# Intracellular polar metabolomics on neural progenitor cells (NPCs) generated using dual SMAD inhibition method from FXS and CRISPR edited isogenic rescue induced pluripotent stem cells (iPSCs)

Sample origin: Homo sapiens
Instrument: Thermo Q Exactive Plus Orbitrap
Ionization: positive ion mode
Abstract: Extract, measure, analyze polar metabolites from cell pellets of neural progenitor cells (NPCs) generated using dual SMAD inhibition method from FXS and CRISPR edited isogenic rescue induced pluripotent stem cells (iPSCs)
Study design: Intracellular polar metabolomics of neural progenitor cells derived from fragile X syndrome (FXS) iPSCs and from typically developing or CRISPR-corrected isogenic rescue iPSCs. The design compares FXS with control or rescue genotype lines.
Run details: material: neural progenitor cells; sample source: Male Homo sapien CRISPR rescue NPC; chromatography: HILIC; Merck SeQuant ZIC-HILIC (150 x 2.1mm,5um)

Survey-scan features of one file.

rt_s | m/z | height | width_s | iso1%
388 | 173.201 | 5.2e4 | 22 | -
388 | 520.508 | 4.4e4 | 12 | -
388 | 89.073 | 4.3e4 | 13 | -
389 | 166.072 | 1.0e5 | 14 | -
389 | 118.092 | 8.1e4 | 53 | -
389 | 116.118 | 8.1e4 | 70 | -
389 | 124.112 | 5.9e4 | 14 | -
389 | 164.128 | 5.4e4 | 10 | -
389 | 108.068 | 5.3e4 | 14 | -
389 | 212.033 | 5.2e4 | 19 | -
389 | 72.045 | 5.0e4 | 11 | -
391 | 156.149 | 1.1e5 | 60 | -
391 | 115.095 | 4.3e4 | 12 | -
392 | 170.096 | 7.7e4 | 66 | -
392 | 310.114 | 7.2e4 | 56 | -
392 | 215.139 | 6.9e4 | 53 | -
392 | 168.102 | 6.5e4 | 20 | -
392 | 383.217 | 5.6e4 | 11 | -
392 | 409.183 | 5.4e4 | 14 | -
392 | 257.258 | 5.0e4 | 13 | -
393 | 270.109 | 5.7e4 | 24 | -
393 | 103.087 | 5.4e4 | 7 | -
393 | 129.055 | 4.0e4 | 14 | -
395 | 137.082 | 1.4e5 | 60 | -
395 | 131.082 | 1.1e5 | 50 | -
395 | 208.133 | 1.1e5 | 79 | -
395 | 177.113 | 7.0e4 | 79 | -
395 | 214.126 | 5.4e4 | 22 | -
395 | 179.092 | 5.3e4 | 14 | -
395 | 118.094 | 5.2e4 | 17 | -
396 | 250.093 | 4.4e5 | 83 | -
396 | 121.076 | 1.4e5 | 109 | -
396 | 128.082 | 7.3e4 | 69 | -
396 | 224.139 | 7.1e4 | 20 | -
396 | 174.102 | 6.8e4 | 23 | -
396 | 201.160 | 6.1e4 | 47 | -
396 | 177.066 | 5.8e4 | 11 | -
398 | 189.160 | 1.5e5 | 47 | -
398 | 207.124 | 8.9e4 | 26 | -
398 | 163.144 | 8.0e4 | 90 | -
